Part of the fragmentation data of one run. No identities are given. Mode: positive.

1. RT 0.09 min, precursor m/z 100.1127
strong (>30%): 55.0543 83.0827
weak (<5%): 53.0387

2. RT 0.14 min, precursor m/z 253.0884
strong (>30%): 195.0355 116.9680 59.0626
medium (5-30%): 253.0887 134.9784
weak (<5%): 88.9381 114.9534 152.9884

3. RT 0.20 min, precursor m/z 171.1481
strong (>30%): 72.0421 89.0677 55.0547
medium (5-30%): 153.0814 83.0813 111.0789
weak (<5%): 77.0376 111.0499 68.0512 153.1338 153.0570 112.0882

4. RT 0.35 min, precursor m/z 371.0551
strong (>30%): 195.0266 268.2504 116.9630
medium (5-30%): 328.9961 59.0589 129.0470 354.1913 134.9734
weak (<5%): 133.0782 310.9848 101.0570

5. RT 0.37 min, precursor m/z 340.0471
strong (>30%): 179.0419 176.0656 286.7764 177.0455 181.0375
medium (5-30%): 176.0368 279.9540 112.8956 238.9375 214.8354 176.0134 88.0651 159.0000 238.9999

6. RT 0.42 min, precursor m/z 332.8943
strong (>30%): 136.9402 234.9173
medium (5-30%): 332.8938
weak (<5%): 272.9442

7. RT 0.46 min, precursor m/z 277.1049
strong (>30%): 217.0182 157.0175 112.8968 98.9757 185.2126
medium (5-30%): 157.0504 203.0936 112.9057 217.0670 143.1592 98.9898 72.0920 221.1153 96.9271

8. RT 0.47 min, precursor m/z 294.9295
strong (>30%): 294.9303 136.9403 195.0365
medium (5-30%): 237.0806 116.9691 114.8929 276.8855 157.0553 237.1063
weak (<5%): 112.8978 278.1328 138.9414 216.8988 152.9906

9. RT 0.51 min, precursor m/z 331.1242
strong (>30%): 104.9923 271.1045 331.1264
medium (5-30%): 270.9471 314.1540 296.2368 149.0215 92.0590
weak (<5%): 104.1053 295.2246 278.2212 271.2357 301.1797 270.2546

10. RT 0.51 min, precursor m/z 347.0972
strong (>30%): 120.9663 287.0765 347.0988
weak (<5%): 220.9727 59.0624 60.0659

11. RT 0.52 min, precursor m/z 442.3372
strong (>30%): 442.3391 425.3088
medium (5-30%): 175.1326 117.0907 59.0519 233.1747 291.2119
weak (<5%): 349.2688 59.0629 423.9733 115.0795 85.0350 57.0354 248.1743

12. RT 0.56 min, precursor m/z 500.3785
strong (>30%): 500.3765 483.3514
medium (5-30%): 175.1328 117.0909 233.1749 59.0512 291.2155
weak (<5%): 349.2580 481.8090 425.3127 115.0737 157.1208 498.7792 57.0350

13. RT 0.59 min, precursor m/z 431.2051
strong (>30%): 237.0825 195.0363 133.0656 297.1336
medium (5-30%): 415.2056 116.9678 279.1270 431.2047 119.0860
weak (<5%): 129.0543 135.0752 151.0830 134.9785

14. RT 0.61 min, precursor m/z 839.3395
strong (>30%): 453.1665
medium (5-30%): 425.1371 839.3415
weak (<5%): 437.1862

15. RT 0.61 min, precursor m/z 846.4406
strong (>30%): 415.2108 432.2375
medium (5-30%): 846.4402 119.0863 281.1390
weak (<5%): 135.0808 397.2002 295.1187 413.8893

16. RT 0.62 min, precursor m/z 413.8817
strong (>30%): 267.1280 285.1302 397.2537
medium (5-30%): 100.1112 341.1941 293.0087 353.0574 88.0744 86.0412 397.0672
weak (<5%): 85.0297

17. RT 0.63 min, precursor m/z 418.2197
strong (>30%): 418.2198 119.0857 120.0892
medium (5-30%): 401.2000 401.2286 121.0892 383.1371 105.0722 281.1024 401.3307 401.1844 135.0818 121.0667 119.0505

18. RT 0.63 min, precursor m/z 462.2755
strong (>30%): 462.2773 417.2174
medium (5-30%): 119.0850 416.2153 120.0891 135.0799 283.1438 445.2159
weak (<5%): 341.0193 121.0938 282.1410 445.1110 445.1370 137.0875

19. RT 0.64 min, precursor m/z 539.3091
strong (>30%): 125.1067 539.3155
medium (5-30%): 345.2827 477.1519 454.1749 479.2057 457.1530 372.9280 195.0423
weak (<5%): 119.0856

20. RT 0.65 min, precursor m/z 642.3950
strong (>30%): 415.2145 642.3962
medium (5-30%): 119.0857 228.2008 228.2351 135.0818 228.2615 129.0527 432.2460 371.0457 228.1828 416.2195
weak (<5%): 135.0686 281.1545

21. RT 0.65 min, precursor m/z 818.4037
strong (>30%): 415.2114 432.2372
medium (5-30%): 404.2075 387.1805 818.4119 119.0866
weak (<5%): 281.1396 633.5881 135.0788 331.1510 404.2740 105.0691 281.1083 404.3024

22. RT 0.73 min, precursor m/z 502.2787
strong (>30%): 502.2786 88.0773 415.2113
medium (5-30%): 119.0860
weak (<5%): 135.0809 281.1385 70.0669 500.6761 295.1163 397.2020 330.2779

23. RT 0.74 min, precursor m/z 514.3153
strong (>30%): 514.3149 100.1134 415.2112
medium (5-30%): 119.0861 135.0808
weak (<5%): 83.0871 281.1389 512.6747 55.0569 295.1185 397.2012 454.1607 147.0645 129.0550

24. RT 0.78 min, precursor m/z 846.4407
strong (>30%): 415.2115 432.2383
medium (5-30%): 846.4411 119.0860 281.1386
weak (<5%): 135.0804 397.2007 295.1169

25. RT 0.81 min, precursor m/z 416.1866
strong (>30%): 119.0860 120.0894
medium (5-30%): 135.0804 136.0839
weak (<5%): 282.1432 107.0861 91.0548 281.1387 133.0648 117.0701 398.2043 108.0897 129.0544 296.1228

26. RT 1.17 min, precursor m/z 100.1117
strong (>30%): 55.0572 83.0875 100.1139
weak (<5%): 53.0430

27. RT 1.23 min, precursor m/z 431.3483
strong (>30%): 431.3454 59.0630
medium (5-30%): 237.0827 195.0352
weak (<5%): 116.9691 349.1720 373.3022 134.9756

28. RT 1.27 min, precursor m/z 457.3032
strong (>30%): 457.3033 59.0628
medium (5-30%): 399.2564 399.3277 396.9926
weak (<5%): 440.2645 314.9879 337.2051 232.9814 199.0799 399.2385 161.1381 322.2323 59.0831

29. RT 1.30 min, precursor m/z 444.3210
strong (>30%): 399.2470 427.3066 315.1789
medium (5-30%): 165.0925 227.1249 299.1681 85.0300 347.3184 89.0602 121.0666 133.0856 199.0755 233.1884 277.2112

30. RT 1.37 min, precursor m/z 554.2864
strong (>30%): 413.2700 554.2907
medium (5-30%): 537.3303 365.3010
weak (<5%): 327.2068 537.3025 411.9559 133.1056 462.3478 195.0333 339.2914 119.0859 159.1141 385.2801

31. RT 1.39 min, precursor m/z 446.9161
strong (>30%): 387.2499 388.2549 195.0394
medium (5-30%): 253.0949 59.0640 116.9689 387.0346 161.0351
weak (<5%): 267.1657

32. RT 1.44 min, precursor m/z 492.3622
strong (>30%): 492.3654 475.3031 195.0378 363.1688
medium (5-30%): 307.1088 419.2311 298.2733 251.0525 419.2544 100.1142 116.9724 363.1980
weak (<5%): 477.6796 184.0735

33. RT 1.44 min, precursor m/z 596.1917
strong (>30%): 579.1634 523.1033
medium (5-30%): 596.1890 415.1418 493.0941 117.0108 359.0847
weak (<5%): 467.0356 549.1516 293.0313 321.0284 226.9867

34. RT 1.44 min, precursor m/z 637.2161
strong (>30%): 637.2178
medium (5-30%): 59.0632 620.4363
weak (<5%): 517.3361 491.3076 456.1958 635.1751 292.2364 455.1805

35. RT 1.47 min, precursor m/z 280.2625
strong (>30%): 280.2651 98.9772 202.0497
medium (5-30%): 149.0232 150.0282 160.0375 201.0479 113.0600 158.9964 159.9999 262.2561 99.9798 159.0339 263.1553

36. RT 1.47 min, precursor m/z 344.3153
strong (>30%): 344.3169 327.0769 284.2941 119.0855
medium (5-30%): 327.1946 255.2320 266.2817 233.0370
weak (<5%): 103.0376 251.0496 327.2552 327.0124 207.0991 91.0570

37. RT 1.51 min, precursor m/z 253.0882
strong (>30%): 195.0372 116.9685 59.0630
medium (5-30%): 253.0920 134.9786
weak (<5%): 114.9530 152.9894 88.9363

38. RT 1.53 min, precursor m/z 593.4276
strong (>30%): 593.4324
medium (5-30%): 317.3051 576.4091 399.3269 195.0381 496.3853 576.3506 533.1658 576.4399
weak (<5%): 534.2686 247.2002 478.2966 133.0858 293.2321

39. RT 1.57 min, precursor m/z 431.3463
strong (>30%): 431.3492 59.0625 237.0837
medium (5-30%): 195.0359 116.9680
weak (<5%): 414.3131 251.1837 134.9748 414.2873 349.1717 273.1700 134.9863 123.0811 389.2656

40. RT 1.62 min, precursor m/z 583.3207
strong (>30%): 195.0362 496.3387 371.0533 583.3248 389.0630 341.3035
medium (5-30%): 565.0822 565.3135 184.0707 155.0099 522.2005 478.3284 523.3221 116.9677

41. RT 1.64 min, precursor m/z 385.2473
strong (>30%): 59.0632 385.2498
medium (5-30%): 333.2798 227.1767
weak (<5%): 351.2748 264.2685 222.8977 350.2990 350.3139 225.1865 208.1670 222.7923 368.3112 84.0852

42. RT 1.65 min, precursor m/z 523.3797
strong (>30%): 184.0729
medium (5-30%): 185.0762 505.3481
weak (<5%): 125.0011 86.0977 521.6824 340.2958

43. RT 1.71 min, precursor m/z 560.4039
strong (>30%): 560.4111 439.1903 500.2449 543.3843
medium (5-30%): 501.2290 403.2337 305.2445 457.1966 349.2681
weak (<5%): 133.0859 261.2160 162.9522 496.3265 121.0647

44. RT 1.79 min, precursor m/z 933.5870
strong (>30%): 933.5881 480.3076 454.2921
medium (5-30%): 339.2886 436.2824 313.2721 462.2931
weak (<5%): 400.3415 426.3580 930.6564 780.9855 401.3404 393.2345 522.3542

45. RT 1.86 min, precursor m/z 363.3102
strong (>30%): 195.1252 195.0347 303.2159 133.0860
medium (5-30%): 89.0673
weak (<5%): 59.0623

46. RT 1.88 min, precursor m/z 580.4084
strong (>30%): 522.3554
medium (5-30%): 184.0734 580.4079 504.3469
weak (<5%): 104.1077 481.3111 457.1971

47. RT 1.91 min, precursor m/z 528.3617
strong (>30%): 528.3609 469.2881
medium (5-30%): 339.2880 343.3092
weak (<5%): 510.2889 341.3034 104.1083 425.2664 161.0195 510.3824 469.3248 329.1978 365.3228 340.2965

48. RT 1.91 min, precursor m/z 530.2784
strong (>30%): 389.3043
medium (5-30%): 512.3127 487.2436 358.3090
weak (<5%): 341.3016 367.2831 469.2729 315.2686 164.0082 513.3121 441.2461 216.0660 528.6304 120.9660

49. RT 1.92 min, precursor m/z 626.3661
strong (>30%): 542.3210 626.3574
medium (5-30%): 590.3400 608.3461 572.3315 544.3365 188.0899 464.3074
weak (<5%): 276.0630 220.0378 524.3228 122.0600 485.2634 282.2818

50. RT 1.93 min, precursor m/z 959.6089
strong (>30%): 480.3065 959.6047
medium (5-30%): 339.2878 462.2955
weak (<5%): 419.2542

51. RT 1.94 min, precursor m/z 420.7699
strong (>30%): 385.3311 319.1938 367.3259 293.2814
medium (5-30%): 321.2093 184.0806 321.2223 184.0719 320.1980 155.0087 223.2020 403.3345 403.3598 275.2770

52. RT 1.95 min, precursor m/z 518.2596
strong (>30%): 459.2489 518.2626 457.2044
medium (5-30%): 475.2129 104.1067 313.2726
weak (<5%): 321.2155 136.9312 195.0353 146.9814 192.9565 161.9686 86.0986 319.1996

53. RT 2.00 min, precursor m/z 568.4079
strong (>30%): 510.3531
medium (5-30%): 184.0733 568.4050 492.3427
weak (<5%): 104.1080 374.3027 481.3105 507.2178 332.3277 550.3323

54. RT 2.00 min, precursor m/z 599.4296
strong (>30%): 319.1950 599.4262 282.2794 300.2888
medium (5-30%): 337.2060 184.0724
weak (<5%): 539.2382 539.2004 195.0347 283.2787 477.2480 185.0774 501.3596 255.2341

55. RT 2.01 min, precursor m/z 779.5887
strong (>30%): 480.3049
medium (5-30%): 779.5877 339.2902 462.2992
weak (<5%): 426.3550 282.2790 499.2758 419.2564 510.3529

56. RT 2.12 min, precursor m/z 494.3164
strong (>30%): 195.0357
medium (5-30%): 494.3170 116.9687
weak (<5%): 282.2800 353.3043 300.2907 134.9782 450.3459

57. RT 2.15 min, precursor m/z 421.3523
strong (>30%): 421.3478 155.0103 404.2904 239.1531 326.0581 312.2355 59.0692 378.3654 133.0856 195.1254 330.2458 300.9882
medium (5-30%): 364.3431 161.1308

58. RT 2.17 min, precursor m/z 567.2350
strong (>30%): 567.2345
medium (5-30%): 59.0638 509.3775 509.3042 195.0339 507.2646
weak (<5%): 371.0438 508.3663 119.0852 263.1267 461.2291 409.4058 302.2947 116.9680

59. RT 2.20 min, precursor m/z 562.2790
strong (>30%): 502.2597 441.2057
medium (5-30%): 562.2809 459.2132
weak (<5%): 161.9611 500.6629 235.9987 504.2515 385.1798 136.9327 428.2150

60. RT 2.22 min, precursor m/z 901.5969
strong (>30%): 901.5998 464.3130 438.2972
medium (5-30%): 531.2769 446.3036
weak (<5%): 420.2843 292.2995 310.3153 547.3520 884.6078 266.2867 548.2921 884.6265 550.2883

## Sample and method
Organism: Mus musculus
Genotype: wild type
Strain: BKS (C57BLKS/J)
Treatment: high-fat diet (54% kcal lard)
Method: QTOF positive mode
Material: sciatic nerve
Time: 36 weeks of age
Study: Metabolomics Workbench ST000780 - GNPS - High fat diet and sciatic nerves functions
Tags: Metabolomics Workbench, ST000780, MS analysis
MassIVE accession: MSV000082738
